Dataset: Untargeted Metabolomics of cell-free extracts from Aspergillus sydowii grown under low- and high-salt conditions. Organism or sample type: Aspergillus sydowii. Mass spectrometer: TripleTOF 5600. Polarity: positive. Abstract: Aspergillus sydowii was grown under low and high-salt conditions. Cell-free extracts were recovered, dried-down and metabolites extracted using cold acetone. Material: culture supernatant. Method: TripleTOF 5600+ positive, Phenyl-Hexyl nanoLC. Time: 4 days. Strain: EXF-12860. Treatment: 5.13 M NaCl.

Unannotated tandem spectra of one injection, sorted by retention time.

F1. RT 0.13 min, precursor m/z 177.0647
<peaks>
61.029 <27>
84.958 <30>
89.058 <100>
130.998 <40>
</peaks>

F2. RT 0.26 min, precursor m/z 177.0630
<peaks>
61.029 <23>
84.958 <21>
89.058 <100>
130.997 <31>
</peaks>

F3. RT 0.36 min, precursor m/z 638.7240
<peaks>
80.946 <35>
203.044 <100>
384.746 <34>
400.681 <37>
402.674 <44>
412.721 <40>
414.737 <44>
416.724 <34>
422.753 <33>
436.772 <37>
454.718 <58>
464.654 <45>
464.754 <34>
464.800 <38>
468.668 <60>
472.725 <47>
482.676 <44>
486.702 <40>
510.671 <37>
512.660 <40>
520.612 <40>
522.590 <35>
</peaks>

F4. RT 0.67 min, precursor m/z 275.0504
<peaks>
98.975 <22>
120.965 <7>
136.931 <65>
177.063 <10>
182.938 <8>
182.973 <76>
186.945 <4>
187.027 <100>
188.984 <7>
193.028 <11>
200.983 <6>
205.037 <5>
216.869 <16>
217.067 <10>
220.881 <4>
229.005 <84>
234.016 <6>
238.853 <22>
247.014 <5>
256.895 <10>
256.985 <8>
257.037 <4>
</peaks>

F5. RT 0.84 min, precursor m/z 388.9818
<peaks>
136.931 <17>
155.080 <7>
207.029 <9>
213.022 <9>
223.063 <26>
233.031 <10>
234.909 <92>
240.999 <9>
252.918 <10>
254.997 <10>
281.048 <19>
291.006 <100>
298.980 <10>
300.999 <8>
301.083 <10>
301.139 <23>
309.015 <9>
352.994 <9>
355.064 <8>
356.070 <28>
372.100 <9>
388.983 <19>
</peaks>

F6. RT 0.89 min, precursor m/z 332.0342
<peaks>
136.930 <16>
155.082 <11>
185.904 <11>
197.937 <14>
203.054 <28>
211.915 <51>
212.927 <11>
226.003 <15>
234.015 <18>
234.039 <22>
234.082 <10>
239.033 <16>
240.034 <33>
240.955 <10>
241.962 <9>
243.979 <14>
244.016 <24>
265.927 <11>
268.007 <9>
285.994 <36>
291.006 <100>
295.934 <12>
</peaks>

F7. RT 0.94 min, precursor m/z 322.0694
<peaks>
136.928 <8>
155.082 <11>
158.973 <17>
160.951 <7>
160.987 <16>
169.967 <9>
175.975 <7>
185.959 <14>
188.013 <40>
188.986 <79>
215.971 <15>
218.992 <10>
229.991 <18>
233.983 <18>
234.019 <100>
234.906 <66>
249.876 <9>
275.900 <6>
275.986 <10>
276.027 <12>
280.957 <8>
303.916 <6>
</peaks>

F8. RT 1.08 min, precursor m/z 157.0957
<peaks>
72.082 <2>
83.050 <1>
83.087 <1>
86.994 <1>
97.101 <1>
98.981 <23>
111.043 <2>
112.076 <1>
121.101 <1>
129.003 <2>
129.102 <2>
136.930 <1>
139.111 <3>
157.096 <100>
</peaks>

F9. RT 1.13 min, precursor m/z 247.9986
<peaks>
131.987 <16>
132.958 <11>
158.001 <11>
158.969 <15>
159.984 <12>
160.989 <17>
173.960 <8>
174.969 <14>
176.009 <13>
188.013 <11>
188.983 <37>
201.998 <22>
202.040 <9>
203.001 <100>
204.009 <20>
205.987 <9>
206.025 <16>
229.873 <9>
229.996 <11>
230.105 <13>
230.138 <11>
233.015 <7>
</peaks>

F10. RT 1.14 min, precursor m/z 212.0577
<peaks>
193.910 <3>
193.925 <5>
194.078 <4>
195.077 <80>
212.059 <100>
</peaks>

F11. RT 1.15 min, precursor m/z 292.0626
<peaks>
131.954 <10>
136.931 <11>
158.003 <13>
158.974 <36>
160.953 <14>
160.988 <13>
172.987 <9>
175.974 <15>
188.013 <43>
188.986 <88>
190.022 <11>
192.012 <13>
202.030 <9>
203.973 <8>
204.004 <13>
204.016 <8>
232.869 <12>
234.018 <100>
245.875 <24>
246.017 <9>
250.882 <85>
273.888 <8>
</peaks>

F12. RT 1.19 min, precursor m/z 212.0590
<peaks>
125.070 <4>
152.898 <2>
153.070 <4>
175.924 <2>
193.909 <5>
195.076 <66>
212.058 <100>
</peaks>

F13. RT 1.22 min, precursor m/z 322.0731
<peaks>
158.973 <30>
160.954 <4>
160.991 <13>
173.958 <6>
175.978 <17>
185.960 <6>
187.973 <4>
188.014 <34>
188.985 <87>
189.992 <5>
190.028 <6>
192.010 <6>
207.000 <7>
219.001 <10>
229.984 <4>
230.003 <4>
233.926 <4>
233.986 <4>
234.019 <100>
234.906 <20>
275.998 <12>
303.987 <5>
</peaks>

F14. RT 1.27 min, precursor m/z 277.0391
<peaks>
142.942 <8>
143.000 <20>
144.995 <10>
146.969 <5>
157.046 <7>
160.953 <30>
173.011 <82>
184.881 <6>
188.984 <100>
202.971 <13>
207.003 <6>
213.027 <13>
217.062 <5>
218.929 <15>
219.012 <8>
221.117 <6>
231.000 <34>
231.059 <17>
235.059 <7>
235.180 <9>
249.013 <8>
259.123 <14>
</peaks>

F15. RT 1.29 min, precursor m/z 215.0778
<peaks>
109.101 <9>
127.027 <13>
127.078 <5>
127.111 <60>
129.003 <19>
140.963 <7>
155.083 <26>
155.103 <10>
156.980 <7>
157.033 <100>
157.098 <23>
158.965 <11>
168.955 <9>
168.996 <7>
169.037 <6>
174.017 <11>
175.045 <8>
179.081 <11>
196.908 <6>
197.029 <19>
197.095 <11>
198.095 <9>
</peaks>

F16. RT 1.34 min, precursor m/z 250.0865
<peaks>
102.947 <6>
130.979 <10>
131.951 <11>
145.966 <17>
146.000 <6>
157.967 <9>
158.001 <37>
158.035 <7>
158.974 <54>
159.981 <7>
160.017 <13>
161.962 <6>
173.996 <12>
175.979 <8>
188.984 <14>
192.007 <6>
203.974 <12>
204.008 <100>
204.041 <5>
209.004 <6>
231.864 <18>
232.159 <11>
</peaks>

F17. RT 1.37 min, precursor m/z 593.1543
<peaks>
155.080 <4>
221.082 <18>
267.005 <29>
281.048 <20>
281.066 <4>
326.958 <4>
340.874 <4>
355.071 <100>
400.981 <4>
400.999 <8>
415.048 <6>
438.829 <3>
</peaks>

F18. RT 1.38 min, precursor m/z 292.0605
<peaks>
145.966 <9>
158.033 <8>
158.972 <37>
160.015 <9>
160.956 <11>
160.990 <11>
161.999 <11>
175.976 <13>
188.010 <30>
188.983 <89>
189.994 <9>
190.029 <8>
192.007 <10>
204.007 <27>
204.046 <11>
205.990 <8>
218.996 <13>
232.868 <15>
234.019 <100>
245.880 <36>
250.883 <57>
274.125 <10>
</peaks>

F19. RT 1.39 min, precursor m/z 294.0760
<peaks>
131.948 <21>
158.974 <68>
159.948 <38>
159.983 <17>
175.972 <21>
188.012 <59>
188.984 <23>
202.032 <18>
205.988 <64>
206.023 <35>
229.864 <19>
230.134 <22>
233.008 <15>
245.866 <15>
247.882 <45>
248.035 <15>
248.152 <19>
252.877 <31>
253.015 <21>
258.138 <17>
275.912 <15>
276.143 <100>
</peaks>

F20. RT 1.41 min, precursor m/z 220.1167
<peaks>
173.012 <4>
174.016 <8>
202.105 <8>
204.146 <6>
205.158 <100>
220.117 <48>
</peaks>

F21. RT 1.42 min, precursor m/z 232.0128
<peaks>
116.947 <5>
134.953 <6>
141.985 <8>
143.960 <17>
144.004 <4>
144.947 <8>
144.978 <41>
156.976 <18>
158.956 <9>
158.989 <4>
162.953 <18>
172.997 <4>
173.012 <7>
173.978 <5>
174.013 <16>
186.013 <7>
186.071 <8>
186.991 <44>
187.977 <7>
190.012 <5>
190.984 <100>
195.910 <4>
</peaks>

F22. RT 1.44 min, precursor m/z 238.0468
<peaks>
115.955 <6>
116.963 <15>
130.945 <5>
131.951 <14>
133.964 <9>
136.063 <6>
136.936 <10>
145.967 <19>
146.002 <44>
146.973 <56>
147.981 <9>
148.016 <9>
150.044 <6>
168.952 <8>
176.987 <25>
191.914 <5>
191.937 <16>
192.007 <100>
192.046 <7>
196.983 <9>
220.082 <12>
222.090 <8>
</peaks>

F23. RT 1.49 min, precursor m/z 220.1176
<peaks>
116.964 <3>
174.016 <9>
184.096 <6>
201.998 <3>
202.104 <10>
204.147 <4>
205.158 <100>
220.116 <40>
</peaks>

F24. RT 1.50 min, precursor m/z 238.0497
<peaks>
116.963 <22>
118.978 <18>
131.952 <19>
133.966 <15>
145.961 <25>
146.000 <70>
146.974 <68>
147.982 <12>
148.019 <17>
168.945 <12>
174.014 <9>
176.982 <31>
182.126 <12>
191.917 <11>
191.936 <10>
192.006 <100>
192.036 <10>
192.052 <12>
196.931 <11>
196.976 <15>
220.098 <15>
221.082 <11>
</peaks>

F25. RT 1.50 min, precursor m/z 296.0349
<peaks>
125.074 <5>
153.059 <4>
158.966 <8>
166.011 <8>
184.024 <5>
191.991 <7>
204.000 <4>
207.977 <9>
211.015 <42>
231.865 <8>
235.024 <9>
240.082 <4>
249.871 <87>
249.995 <17>
251.005 <6>
252.019 <8>
252.068 <4>
254.875 <14>
255.004 <100>
278.115 <9>
</peaks>

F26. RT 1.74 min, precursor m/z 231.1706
<peaks>
84.961 <18>
86.098 <25>
128.951 <5>
129.057 <5>
140.987 <4>
143.002 <18>
143.081 <5>
143.959 <7>
160.956 <7>
171.102 <7>
173.012 <100>
183.026 <4>
185.003 <6>
185.048 <11>
188.988 <11>
189.112 <5>
189.984 <14>
191.024 <4>
213.046 <5>
231.170 <66>
</peaks>

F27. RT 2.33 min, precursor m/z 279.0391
<peaks>
149.023 <100>
205.084 <12>
</peaks>

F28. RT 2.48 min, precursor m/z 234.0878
<peaks>
142.942 <3>
146.974 <6>
158.973 <30>
160.952 <12>
160.989 <6>
175.977 <6>
188.012 <19>
188.985 <100>
189.991 <3>
192.008 <5>
192.979 <4>
218.995 <4>
234.089 <6>
</peaks>

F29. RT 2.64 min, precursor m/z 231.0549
<peaks>
84.961 <21>
86.097 <70>
126.955 <6>
127.022 <5>
128.950 <7>
143.001 <26>
143.142 <10>
146.971 <5>
156.952 <5>
160.955 <8>
161.960 <5>
171.099 <6>
173.011 <100>
184.983 <6>
185.004 <10>
185.048 <13>
185.164 <7>
188.988 <16>
189.985 <25>
191.023 <6>
203.056 <5>
213.056 <6>
</peaks>

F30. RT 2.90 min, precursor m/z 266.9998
<peaks>
123.004 <10>
165.093 <5>
169.096 <19>
178.996 <11>
179.027 <12>
179.068 <17>
183.097 <6>
193.047 <6>
193.162 <5>
197.076 <5>
209.006 <13>
211.104 <5>
220.923 <7>
221.088 <12>
221.154 <16>
223.055 <8>
225.107 <23>
249.029 <9>
249.044 <7>
249.110 <7>
249.183 <8>
266.998 <100>
</peaks>

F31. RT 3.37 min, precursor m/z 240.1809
<peaks>
84.959 <5>
148.978 <5>
152.902 <9>
163.907 <10>
165.012 <5>
170.917 <7>
175.917 <8>
180.901 <7>
182.054 <21>
193.929 <100>
193.954 <16>
194.007 <7>
194.031 <5>
194.053 <24>
195.123 <85>
195.921 <6>
198.085 <6>
198.908 <9>
211.925 <9>
221.940 <6>
222.070 <7>
222.087 <14>
</peaks>

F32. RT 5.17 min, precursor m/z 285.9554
<peaks>
152.903 <13>
153.914 <9>
169.904 <26>
170.912 <14>
183.909 <9>
185.901 <100>
196.925 <11>
197.900 <60>
197.938 <49>
198.034 <16>
198.126 <25>
198.945 <44>
211.915 <11>
212.921 <76>
239.947 <17>
240.062 <14>
240.956 <92>
241.963 <42>
243.943 <37>
243.977 <17>
244.111 <15>
267.897 <9>
</peaks>

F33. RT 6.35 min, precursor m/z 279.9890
<peaks>
131.951 <4>
146.972 <4>
149.024 <59>
150.026 <60>
158.973 <33>
160.955 <5>
160.989 <21>
175.976 <12>
176.930 <5>
188.013 <45>
188.984 <92>
189.994 <4>
190.028 <15>
192.006 <12>
192.981 <5>
205.087 <6>
206.089 <13>
218.995 <10>
234.018 <100>
234.056 <6>
234.072 <5>
238.972 <5>
</peaks>

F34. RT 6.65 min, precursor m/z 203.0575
<peaks>
86.993 <5>
129.003 <30>
129.071 <6>
145.122 <4>
147.081 <3>
156.965 <9>
157.034 <100>
161.094 <4>
175.045 <11>
183.050 <5>
184.994 <8>
</peaks>

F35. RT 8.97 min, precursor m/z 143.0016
<peaks>
69.073 <4>
83.086 <4>
84.960 <100>
97.100 <11>
98.974 <38>
114.948 <17>
125.067 <10>
125.092 <27>
125.138 <7>
126.054 <7>
143.001 <85>
</peaks>

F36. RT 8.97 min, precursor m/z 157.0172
<peaks>
98.976 <100>
111.012 <3>
124.956 <6>
129.001 <5>
136.930 <3>
139.111 <6>
157.018 <45>
</peaks>

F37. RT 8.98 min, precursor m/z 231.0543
<peaks>
72.082 <51>
84.961 <8>
86.097 <4>
127.028 <6>
128.950 <11>
129.052 <10>
132.106 <11>
143.003 <17>
143.954 <39>
146.972 <3>
160.946 <11>
171.107 <6>
173.011 <100>
184.995 <15>
185.057 <6>
185.165 <17>
188.989 <14>
189.988 <17>
191.023 <8>
207.001 <6>
213.026 <6>
213.153 <4>
</peaks>

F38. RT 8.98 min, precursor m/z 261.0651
<peaks>
84.958 <18>
157.033 <12>
173.011 <100>
173.046 <16>
174.021 <5>
197.088 <20>
197.100 <4>
215.030 <31>
</peaks>

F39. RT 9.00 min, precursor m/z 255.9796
<peaks>
153.916 <14>
167.919 <12>
169.907 <48>
182.915 <10>
185.900 <100>
195.953 <15>
197.903 <18>
197.936 <48>
198.043 <15>
198.129 <21>
209.935 <86>
210.011 <16>
210.063 <23>
210.949 <33>
211.953 <58>
215.070 <12>
219.073 <17>
237.895 <12>
237.960 <22>
238.053 <12>
238.103 <18>
255.977 <66>
</peaks>

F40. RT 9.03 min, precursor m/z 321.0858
<peaks>
124.986 <3>
145.013 <4>
170.990 <3>
173.012 <3>
175.005 <3>
191.980 <3>
201.010 <10>
215.054 <5>
218.860 <6>
229.057 <4>
232.999 <4>
261.119 <11>
274.999 <5>
275.082 <100>
293.102 <6>
303.140 <7>
321.086 <69>
</peaks>

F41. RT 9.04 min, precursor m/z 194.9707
<peaks>
84.961 <6>
89.060 <13>
118.919 <8>
121.008 <10>
121.101 <5>
125.019 <6>
131.001 <19>
133.087 <12>
136.931 <100>
149.023 <18>
149.048 <15>
153.048 <11>
153.949 <8>
158.995 <4>
163.076 <4>
167.065 <5>
177.071 <16>
177.110 <5>
177.164 <38>
194.969 <28>
</peaks>

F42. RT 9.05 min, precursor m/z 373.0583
<peaks>
73.048 <5>
266.999 <11>
268.001 <5>
268.997 <40>
283.048 <4>
355.067 <5>
357.068 <100>
373.057 <45>
</peaks>

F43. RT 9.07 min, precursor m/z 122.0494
<peaks>
59.052 <50>
78.024 <33>
81.031 <11>
88.017 <5>
93.027 <13>
94.078 <11>
98.976 <100>
99.035 <8>
104.066 <27>
104.075 <21>
108.034 <13>
115.008 <18>
</peaks>

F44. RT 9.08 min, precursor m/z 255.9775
<peaks>
157.037 <13>
167.917 <15>
168.934 <30>
169.908 <19>
185.902 <100>
197.906 <12>
197.936 <46>
197.960 <21>
198.062 <15>
198.123 <16>
209.929 <23>
209.940 <29>
209.960 <26>
210.062 <28>
210.943 <72>
211.957 <22>
214.936 <20>
214.965 <13>
219.069 <31>
227.945 <17>
237.962 <24>
255.979 <12>
</peaks>

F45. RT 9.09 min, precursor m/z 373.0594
<peaks>
73.048 <5>
267.001 <11>
268.001 <7>
268.998 <41>
283.049 <3>
355.072 <7>
357.069 <100>
373.061 <32>
</peaks>

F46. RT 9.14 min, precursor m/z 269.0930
<peaks>
136.062 <30>
137.064 <32>
152.989 <3>
162.989 <3>
164.981 <4>
171.112 <100>
179.037 <4>
181.048 <3>
195.099 <4>
207.032 <5>
209.013 <4>
223.030 <6>
223.064 <17>
223.167 <7>
227.102 <8>
233.078 <5>
251.069 <4>
251.127 <3>
251.166 <4>
251.202 <4>
</peaks>

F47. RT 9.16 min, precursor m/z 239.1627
<peaks>
123.002 <4>
151.037 <8>
153.916 <2>
155.067 <2>
155.082 <2>
165.014 <8>
169.910 <2>
179.067 <2>
181.058 <2>
185.902 <5>
192.949 <1>
193.045 <22>
193.081 <2>
193.928 <2>
194.938 <5>
195.066 <2>
197.074 <14>
197.135 <2>
197.930 <3>
221.015 <3>
221.085 <6>
239.162 <100>
</peaks>

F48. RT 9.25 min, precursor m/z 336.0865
<peaks>
159.947 <29>
169.965 <38>
185.963 <37>
186.968 <15>
188.009 <14>
188.984 <22>
197.963 <100>
207.070 <10>
208.068 <39>
215.975 <45>
224.009 <12>
225.954 <16>
230.025 <19>
233.013 <10>
234.029 <10>
242.024 <11>
243.964 <25>
247.876 <11>
248.039 <16>
261.985 <15>
262.011 <17>
290.050 <44>
</peaks>

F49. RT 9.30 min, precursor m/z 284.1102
<peaks>
158.973 <11>
165.897 <13>
165.934 <4>
168.924 <4>
183.911 <6>
191.933 <5>
194.939 <3>
195.912 <5>
195.942 <4>
195.954 <5>
196.957 <3>
207.986 <3>
210.936 <12>
220.072 <4>
223.933 <2>
237.926 <9>
238.030 <2>
238.264 <3>
238.972 <11>
239.970 <7>
266.112 <8>
284.111 <100>
</peaks>

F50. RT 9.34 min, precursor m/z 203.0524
<peaks>
86.992 <2>
98.975 <2>
115.111 <2>
129.004 <10>
129.070 <4>
131.951 <2>
139.076 <2>
145.120 <2>
147.080 <2>
155.081 <4>
156.963 <3>
157.034 <39>
157.062 <2>
157.121 <2>
161.098 <3>
161.969 <2>
167.070 <2>
175.049 <4>
184.984 <2>
185.001 <3>
185.069 <2>
203.053 <100>
</peaks>

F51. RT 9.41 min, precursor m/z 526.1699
<peaks>
185.961 <6>
197.961 <8>
211.974 <6>
252.988 <6>
275.992 <100>
277.002 <15>
283.998 <6>
287.988 <20>
300.011 <6>
302.012 <10>
311.989 <7>
312.008 <7>
317.001 <6>
317.999 <8>
332.052 <9>
359.992 <7>
360.011 <30>
374.068 <12>
378.023 <67>
430.101 <9>
452.101 <16>
526.166 <6>
</peaks>

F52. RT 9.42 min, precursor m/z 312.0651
<peaks>
165.897 <4>
209.972 <5>
222.083 <4>
227.051 <31>
271.037 <100>
271.265 <11>
289.058 <4>
</peaks>

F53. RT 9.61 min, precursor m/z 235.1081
<peaks>
95.087 <4>
120.084 <4>
123.043 <8>
143.001 <4>
146.974 <5>
159.978 <9>
160.958 <7>
161.132 <8>
161.958 <4>
175.148 <16>
177.162 <12>
179.105 <13>
188.987 <22>
189.014 <5>
189.987 <26>
191.179 <12>
193.929 <9>
207.111 <17>
217.101 <6>
217.195 <100>
218.109 <4>
235.106 <71>
</peaks>

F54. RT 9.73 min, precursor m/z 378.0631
<peaks>
157.966 <28>
159.980 <22>
177.995 <77>
185.960 <85>
186.969 <31>
193.971 <25>
201.019 <26>
201.989 <53>
215.968 <37>
216.051 <23>
216.981 <22>
224.015 <36>
226.026 <82>
230.023 <35>
239.976 <77>
242.029 <32>
256.000 <100>
256.018 <28>
304.026 <52>
332.046 <79>
337.066 <59>
360.166 <23>
</peaks>

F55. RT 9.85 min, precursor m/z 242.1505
<peaks>
129.063 <4>
165.900 <12>
183.914 <4>
195.948 <7>
196.030 <4>
197.127 <48>
225.123 <100>
242.148 <23>
</peaks>

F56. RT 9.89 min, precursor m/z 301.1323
<peaks>
131.060 <1>
171.106 <1>
185.972 <4>
188.990 <1>
190.133 <1>
201.184 <2>
203.104 <1>
208.995 <1>
209.057 <1>
213.225 <2>
224.025 <2>
255.062 <11>
255.084 <2>
260.055 <1>
260.121 <1>
265.056 <2>
267.001 <1>
273.082 <3>
283.061 <11>
283.129 <1>
285.047 <4>
301.129 <100>
</peaks>

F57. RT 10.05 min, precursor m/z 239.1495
<peaks>
89.062 <34>
133.087 <44>
151.096 <4>
177.113 <12>
193.045 <2>
195.121 <5>
197.087 <2>
221.098 <2>
221.137 <2>
239.152 <100>
</peaks>

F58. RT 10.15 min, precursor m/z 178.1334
<peaks>
61.030 <6>
62.034 <4>
89.060 <17>
90.064 <16>
116.958 <1>
122.016 <1>
131.986 <3>
136.931 <2>
149.961 <1>
150.031 <1>
150.052 <1>
178.135 <100>
</peaks>

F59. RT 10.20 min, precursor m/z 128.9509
<peaks>
55.938 <7>
69.071 <13>
71.087 <3>
96.964 <8>
100.936 <4>
100.958 <11>
101.057 <3>
111.081 <17>
111.113 <10>
111.121 <11>
128.952 <100>
</peaks>

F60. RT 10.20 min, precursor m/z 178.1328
<peaks>
61.031 <8>
62.034 <3>
89.060 <19>
90.064 <20>
131.944 <1>
131.952 <1>
131.984 <2>
136.931 <2>
150.024 <1>
178.133 <100>
</peaks>

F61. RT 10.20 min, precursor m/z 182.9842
<peaks>
80.992 <4>
97.969 <27>
98.982 <10>
105.035 <14>
109.026 <4>
127.015 <12>
137.057 <10>
137.966 <11>
138.971 <9>
141.958 <100>
155.050 <17>
155.066 <8>
165.055 <5>
165.095 <8>
</peaks>

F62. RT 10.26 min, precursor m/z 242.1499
<peaks>
86.095 <4>
129.068 <4>
141.061 <4>
165.901 <14>
195.915 <4>
195.943 <7>
196.033 <6>
197.128 <80>
224.089 <6>
225.121 <100>
242.148 <26>
</peaks>

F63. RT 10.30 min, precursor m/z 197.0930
<peaks>
95.086 <1>
105.033 <3>
119.047 <2>
119.056 <1>
123.004 <19>
140.961 <2>
141.067 <2>
141.090 <1>
151.035 <16>
151.116 <1>
153.061 <2>
154.971 <2>
155.065 <8>
155.974 <9>
168.991 <2>
169.082 <1>
178.998 <1>
179.033 <4>
179.069 <10>
179.110 <2>
179.173 <1>
197.091 <100>
</peaks>
